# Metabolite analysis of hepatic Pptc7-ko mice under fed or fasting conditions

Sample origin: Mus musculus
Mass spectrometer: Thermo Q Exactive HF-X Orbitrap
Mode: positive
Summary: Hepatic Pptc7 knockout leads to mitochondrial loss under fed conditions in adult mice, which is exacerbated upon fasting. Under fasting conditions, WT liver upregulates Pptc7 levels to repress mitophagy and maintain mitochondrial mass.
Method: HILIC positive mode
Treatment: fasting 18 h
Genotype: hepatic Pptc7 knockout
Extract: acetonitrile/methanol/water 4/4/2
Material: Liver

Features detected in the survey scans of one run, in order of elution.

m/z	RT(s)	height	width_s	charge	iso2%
104.1074	2	1.3e6	28	-	-
132.1020	2	3.5e5	28	-	-
143.0815	2	3.5e5	27	-	-
190.0198	4	2.9e5	25	-	-
123.0555	7	9.9e5	27	-	-
125.0711	7	5.9e5	27	-	-
142.1227	7	5.2e5	28	-	-
137.0651	8	5.8e5	28	-	-
166.0975	8	5.2e5	25	-	-
122.0966	10	5.2e5	28	-	-
136.0483	10	4.7e5	27	-	-
687.4422	11	4.6e5	27	-	-
148.9934	17	2.8e6	25	-	-
123.9409	17	2.3e6	28	-	-
139.9147	17	2.2e6	29	-	-
146.0188	17	2.1e6	30	-	-
164.9673	17	3.7e5	27	-	-
233.9709	17	3.5e5	25	-	-
141.9128	17	3.2e5	27	-	-
701.4093	21	1.3e6	28	1	-
165.0509	21	3.5e5	27	-	-
128.1071	22	5.7e5	28	-	-
475.2972	26	2.2e6	3	1	-
694.4955	26	1.0e6	25	1	-
492.3237	26	6.4e5	3	-	-
460.2693	26	3.3e5	27	-	-
415.2113	26	2.1e6	9	-	-
118.0865	26	1.2e6	28	-	-
432.2382	26	7.6e5	8	-	-
656.5239	27	2.4e6	2	-	-
894.7533	27	2.3e6	3	1	-
920.7690	27	2.1e6	3	1	-
900.7985	27	2.0e6	3	1	29
846.7534	27	1.9e6	3	1	-
708.5118	27	1.8e6	9	-	-
844.7381	27	1.7e6	3	1	-
868.7380	27	1.7e6	3	1	-
922.7829	27	1.5e6	3	-	-
665.5109	27	1.5e6	2	-	-
721.5067	27	1.4e6	28	-	-
935.6429	27	1.2e6	2	-	-
848.7679	27	1.1e6	3	1	-
892.7376	27	9.1e5	3	-	-
918.7538	27	9.0e5	3	1	-
573.4877	27	9.0e5	2	-	-
944.7691	27	8.9e5	3	-	-
946.7832	27	8.8e5	3	-	-
842.7223	27	8.7e5	3	-	-
879.7393	27	8.3e5	2	1	-
318.3001	27	7.2e5	25	-	-
903.7397	27	6.6e5	2	-	-
875.7126	27	5.8e5	2	-	-
607.3906	27	5.6e5	4	-	-
851.7096	27	4.1e5	2	-	-
948.7966	27	3.6e5	2	-	-
144.9821	27	3.0e6	30	-	-
339.2893	27	2.6e6	2	1	-
632.5241	27	2.3e6	2	-	-
313.2734	27	2.2e6	2	-	-
617.5139	27	2.0e6	2	-	-
575.5045	27	1.6e6	2	-	-
608.5249	27	1.5e6	2	-	-
599.5032	27	1.3e6	2	-	-
341.2662	27	1.2e6	3	-	-
877.7249	27	1.1e6	3	1	-
146.9803	27	1.1e6	34	-	-
661.4795	27	1.1e6	2	-	-
614.4840	27	1.1e6	2	-	-
212.0950	27	1.0e6	6	-	-
311.2577	27	9.5e5	2	-	-
452.3942	27	8.5e5	2	-	-
408.3687	27	7.3e5	2	-	-
336.3111	28	2.8e6	4	-	-
424.3630	28	2.8e6	2	-	-
504.3215	28	2.1e6	3	-	-
130.1591	28	1.7e6	5	-	-
496.4207	28	7.4e5	2	-	-
118.0654	28	4.4e5	2	-	-
264.0908	28	2.1e6	3	-	-
364.2377	28	2.0e6	3	-	-
198.1277	28	2.0e6	6	-	-
317.1648	28	1.8e6	3	-	-
96.1579	29	1.7e6	3	-	-
505.4113	29	1.4e6	5	-	-
299.1100	29	2.9e6	2	-	-
648.6282	29	2.7e6	3	-	-
361.2355	29	2.3e6	2	-	-
96.1561	29	1.8e6	3	-	-
480.2443	29	1.3e6	2	-	-
266.1286	30	2.6e6	2	-	-
91.0543	30	2.3e6	5	-	-
178.0320	30	1.8e6	5	-	-
447.2878	30	1.6e6	3	-	-
573.3798	31	3.0e6	4	-	-
233.1747	31	2.5e6	2	-	-
194.0093	31	2.5e6	7	-	-
234.1852	31	2.2e6	3	-	-
252.1131	31	2.2e6	2	-	-
132.0478	31	1.0e6	7	-	-
150.0913	31	1.4e6	3	-	-
